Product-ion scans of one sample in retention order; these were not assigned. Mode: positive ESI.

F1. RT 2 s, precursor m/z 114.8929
mz <- c(97.0646, 96.0805, 79.0540, 72.0808)
intensity <- c(2506, 3735, 7267, 10000)

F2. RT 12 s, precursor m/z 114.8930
mz <- c(97.0644, 96.0805, 79.0541, 74.0963, 72.0807, 69.0698)
intensity <- c(2758, 6244, 7591, 3500, 10000, 3494)

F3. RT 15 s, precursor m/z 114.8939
mz <- c(96.0807, 79.0542, 74.0965, 72.0808)
intensity <- c(3939, 8042, 4298, 10000)

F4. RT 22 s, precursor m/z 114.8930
mz <- c(114.8926, 108.8794, 96.0806, 79.0540, 74.8872, 74.0963, 72.0806, 69.0698, 68.9219, 58.0155)
intensity <- c(3959, 3841, 7666, 10000, 2932, 4473, 8058, 3134, 2736, 3457)

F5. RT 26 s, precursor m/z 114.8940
mz <- c(114.8926, 108.8754, 96.0806, 82.0322, 80.0574, 79.0540, 74.0962, 72.9644, 72.0806, 67.0542, 55.0709)
intensity <- c(3181, 3308, 4864, 2794, 3795, 9774, 7326, 2639, 10000, 3125, 2601)

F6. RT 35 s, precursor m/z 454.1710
mz <- c(454.1693, 269.8197, 217.1077, 160.9011, 137.9417, 114.8933, 112.8955, 59.9834, 54.9478)
intensity <- c(10000, 598, 580, 785, 720, 647, 2119, 583, 629)

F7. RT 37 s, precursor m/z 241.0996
mz <- c(178.9639, 176.7888, 158.0127, 140.0015, 134.9960, 116.9858, 112.9647, 106.0290, 98.9752, 97.0841, 87.9131)
intensity <- c(476, 540, 616, 994, 1685, 5376, 589, 703, 10000, 654, 610)

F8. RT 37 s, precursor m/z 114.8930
mz <- c(102.9793, 97.0648, 79.0540, 79.0269, 74.0963, 72.9934, 72.0806, 69.0696, 64.0008)
intensity <- c(2692, 3751, 10000, 2675, 3499, 2686, 8382, 3585, 2814)

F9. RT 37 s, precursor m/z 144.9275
mz <- c(121.9659, 103.9551, 62.9290)
intensity <- c(10000, 594, 2803)

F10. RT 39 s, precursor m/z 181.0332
mz <- c(181.0334, 176.0224, 164.0065, 158.0121, 153.0067, 146.9799, 140.9906, 140.0016, 134.9962, 123.9642, 116.9857, 105.9536, 98.9752, 81.9537)
intensity <- c(839, 419, 3684, 3203, 571, 624, 4998, 4165, 2996, 1106, 5762, 345, 10000, 934)

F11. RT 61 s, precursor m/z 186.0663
mz <- c(186.0657, 173.4762, 114.5139, 110.2640, 97.6373, 64.5672, 61.9062, 51.7311)
intensity <- c(10000, 2268, 547, 605, 671, 530, 600, 500)

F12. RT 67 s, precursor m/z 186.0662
mz <- c(186.0658, 158.9481, 64.0146)
intensity <- c(10000, 483, 550)

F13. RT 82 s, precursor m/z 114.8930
mz <- c(96.0805, 79.0541, 72.0807, 69.0698)
intensity <- c(3051, 7444, 10000, 1803)

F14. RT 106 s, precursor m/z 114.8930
mz <- c(96.0805, 79.0540, 74.0600, 72.0806, 69.0697)
intensity <- c(7578, 10000, 3487, 8056, 4191)

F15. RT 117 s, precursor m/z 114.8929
mz <- c(96.0808, 79.0541, 72.0806, 69.0698)
intensity <- c(4960, 10000, 6832, 2587)

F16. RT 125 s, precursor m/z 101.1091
mz <- c(84.0888, 83.0855)
intensity <- c(10000, 1676)

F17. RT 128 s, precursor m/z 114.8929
mz <- c(96.0806, 79.0540, 72.0806, 70.0652)
intensity <- c(10000, 7852, 6069, 3916)

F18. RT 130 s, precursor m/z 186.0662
mz <- c(186.0657, 131.0600, 130.1590, 66.0707, 51.9656)
intensity <- c(10000, 573, 638, 463, 498)

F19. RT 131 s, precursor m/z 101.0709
mz <- c(84.0888, 83.0855)
intensity <- c(5923, 10000)

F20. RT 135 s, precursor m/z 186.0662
mz <- c(186.0657, 180.0124, 130.1586)
intensity <- c(10000, 496, 557)

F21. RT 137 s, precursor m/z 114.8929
mz <- c(97.0645, 96.0808, 79.0540, 72.0806, 70.0649, 69.0697, 54.9417)
intensity <- c(2783, 6070, 10000, 7103, 7131, 2981, 3224)

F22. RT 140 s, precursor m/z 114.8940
mz <- c(114.8932, 112.1245, 96.0806, 86.9029, 79.0540, 74.0961, 72.0805, 70.0650, 69.0698, 60.0706, 60.0065, 50.9480)
intensity <- c(3230, 2766, 8324, 2997, 10000, 3023, 8812, 5999, 4061, 2935, 3158, 3002)

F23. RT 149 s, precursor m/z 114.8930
mz <- c(114.8923, 96.0805, 79.0540, 74.0962, 72.0806, 70.0650, 69.0697)
intensity <- c(2747, 8673, 10000, 7099, 7639, 2966, 2950)

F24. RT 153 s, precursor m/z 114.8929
mz <- c(108.9222, 97.0648, 96.0807, 79.0540, 72.0806, 69.0698)
intensity <- c(2676, 4683, 5956, 8028, 10000, 5171)

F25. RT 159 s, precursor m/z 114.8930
mz <- c(97.0648, 96.0806, 79.0540, 74.0964, 72.0807)
intensity <- c(3527, 8013, 10000, 2869, 5845)

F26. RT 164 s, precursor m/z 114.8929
mz <- c(97.0647, 96.0806, 79.0540, 74.0963, 72.0807, 69.0698)
intensity <- c(3000, 8311, 10000, 3646, 8153, 6981)

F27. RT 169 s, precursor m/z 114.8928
mz <- c(96.0807, 79.0540, 74.0962, 72.0806, 69.0697, 61.9958)
intensity <- c(7152, 9391, 3689, 10000, 2797, 2620)

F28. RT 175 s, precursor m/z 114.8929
mz <- c(97.0648, 96.0807, 79.0540, 74.0963, 72.0807, 69.0699, 62.0664, 51.0289)
intensity <- c(5493, 8433, 10000, 5678, 6775, 5342, 3707, 3111)

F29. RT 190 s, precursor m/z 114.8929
mz <- c(114.8927, 96.0807, 80.8744, 79.0540, 74.0963, 72.0806, 69.0698, 55.9892)
intensity <- c(6576, 7574, 2735, 10000, 5021, 8642, 5062, 2987)

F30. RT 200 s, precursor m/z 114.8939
mz <- c(107.9133, 106.0770, 96.0806, 92.9653, 91.0573, 79.0540, 78.8810, 77.0988, 72.0806)
intensity <- c(2975, 2954, 6420, 2653, 3050, 10000, 2509, 2521, 9345)

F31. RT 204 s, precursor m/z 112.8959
mz <- c(95.0240, 91.0183, 91.0026, 69.0447)
intensity <- c(10000, 1026, 1207, 1124)

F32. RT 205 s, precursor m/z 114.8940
mz <- c(96.0806, 96.0253, 79.0540, 72.0806)
intensity <- c(5852, 2421, 10000, 4163)

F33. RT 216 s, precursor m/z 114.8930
mz <- c(96.0807, 79.0541, 74.0598, 72.0806, 69.0698)
intensity <- c(6590, 8820, 3877, 10000, 6293)

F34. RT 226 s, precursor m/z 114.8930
mz <- c(107.8662, 97.0643, 96.0806, 80.8724, 79.0540, 72.0806, 56.9829)
intensity <- c(2694, 3314, 6951, 3326, 10000, 9667, 2826)

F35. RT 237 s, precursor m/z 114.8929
mz <- c(96.0806, 79.0540, 76.8849, 74.0962, 72.0806, 69.0698, 56.0167)
intensity <- c(8085, 10000, 2524, 2799, 9639, 4690, 2651)

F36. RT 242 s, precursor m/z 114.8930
mz <- c(96.0806, 87.9755, 79.0541, 72.0806, 54.9489)
intensity <- c(8610, 2559, 10000, 8156, 2720)

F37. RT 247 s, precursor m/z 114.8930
mz <- c(103.8725, 96.0805, 79.0544, 72.0806)
intensity <- c(2551, 5691, 10000, 8585)

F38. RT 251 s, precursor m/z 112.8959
mz <- c(112.8955, 96.0805, 95.0239, 94.0397, 55.9480)
intensity <- c(942, 1372, 10000, 1748, 871)

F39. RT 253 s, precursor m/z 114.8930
mz <- c(97.8620, 96.0807, 79.0540, 74.0600, 72.0805, 69.0698)
intensity <- c(2906, 7953, 10000, 3492, 8590, 3617)

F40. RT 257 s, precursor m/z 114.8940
mz <- c(96.0805, 79.0540, 72.0806, 69.0698, 51.0652)
intensity <- c(6750, 8987, 10000, 3587, 3120)

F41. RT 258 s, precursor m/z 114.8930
mz <- c(96.0806, 79.0541, 72.0806, 69.0698)
intensity <- c(6825, 10000, 8881, 3777)

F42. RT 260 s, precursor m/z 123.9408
mz <- c(96.0525, 83.0602, 82.0524, 55.9817)
intensity <- c(10000, 3730, 2271, 1536)

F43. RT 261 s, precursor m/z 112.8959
mz <- c(112.8956, 95.0239, 94.0398, 60.9089)
intensity <- c(1620, 10000, 2512, 1243)

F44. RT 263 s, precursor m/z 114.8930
mz <- c(97.0644, 96.0808, 82.1046, 79.0540, 74.0257, 72.0806, 69.0697)
intensity <- c(3535, 5782, 2844, 10000, 2763, 9006, 3289)

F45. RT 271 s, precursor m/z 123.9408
mz <- c(123.9371, 107.0602, 99.8517, 87.0897, 83.0602, 82.0525)
intensity <- c(3882, 3274, 3315, 3257, 10000, 8165)

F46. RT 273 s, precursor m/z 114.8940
mz <- c(96.0804, 79.0540, 74.0962, 72.0806, 69.0697)
intensity <- c(7666, 10000, 3426, 6630, 3749)

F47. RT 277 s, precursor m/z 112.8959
mz <- c(104.0250, 96.0313, 95.0239, 94.0397)
intensity <- c(999, 955, 10000, 1358)

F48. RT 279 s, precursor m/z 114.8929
mz <- c(107.9204, 97.9796, 96.0806, 79.0540, 72.0806, 69.0699, 54.8965)
intensity <- c(3174, 3306, 6366, 10000, 9304, 5374, 3198)

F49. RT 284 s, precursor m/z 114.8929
mz <- c(96.0806, 93.9683, 82.0428, 79.0540, 72.0806, 65.9349, 60.0697)
intensity <- c(7946, 2591, 2946, 10000, 6707, 2578, 2547)

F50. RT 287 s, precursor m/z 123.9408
mz <- c(86.1151, 83.0602, 82.0524, 58.0631)
intensity <- c(3131, 10000, 3277, 3131)

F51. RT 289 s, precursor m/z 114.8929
mz <- c(105.9750, 96.0806, 95.0491, 79.0541, 74.0962, 72.0806)
intensity <- c(2576, 7698, 3081, 10000, 3665, 6693)

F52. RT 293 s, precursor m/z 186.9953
mz <- c(144.0645, 112.8952, 104.9922, 88.0213)
intensity <- c(519, 732, 10000, 563)

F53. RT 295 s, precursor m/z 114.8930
mz <- c(96.0806, 79.0540, 72.0806, 69.0698)
intensity <- c(4480, 9614, 10000, 2759)

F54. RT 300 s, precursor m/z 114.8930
mz <- c(103.1043, 96.0805, 79.0543, 72.0806, 69.0698)
intensity <- c(3330, 6869, 6787, 10000, 5633)

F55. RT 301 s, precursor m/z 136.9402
mz <- c(119.0350, 95.0854, 81.0699)
intensity <- c(8788, 4427, 10000)

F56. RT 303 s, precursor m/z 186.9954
mz <- c(173.4750, 157.4185, 145.2421, 130.4484, 117.7461, 104.9922, 94.4884, 92.7866, 88.4215, 73.8376, 65.1228, 63.7027, 59.2760, 57.4460, 55.7938, 52.9556)
intensity <- c(1771, 364, 361, 332, 316, 10000, 365, 400, 366, 360, 383, 337, 331, 369, 326, 374)

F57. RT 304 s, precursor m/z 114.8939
mz <- c(112.8616, 97.0647, 96.0806, 79.0540, 72.0806, 50.0099)
intensity <- c(2802, 3622, 9435, 10000, 9165, 2763)

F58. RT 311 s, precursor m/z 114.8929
mz <- c(114.8930, 97.0646, 96.0807, 91.0571, 79.0541, 72.0806, 71.0291, 69.0699, 66.0595, 55.0299)
intensity <- c(4089, 3092, 5697, 2849, 10000, 7918, 2788, 4294, 2623, 2756)

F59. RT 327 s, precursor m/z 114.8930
mz <- c(96.0806, 79.0541, 72.0805, 69.0698, 55.9981)
intensity <- c(8737, 10000, 9746, 3624, 2532)

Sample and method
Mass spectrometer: Thermo Fusion
Run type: standard
Method: positive ion mode
Material: metabolite standards
Title: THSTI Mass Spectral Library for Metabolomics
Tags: metabolomics, standards
MassIVE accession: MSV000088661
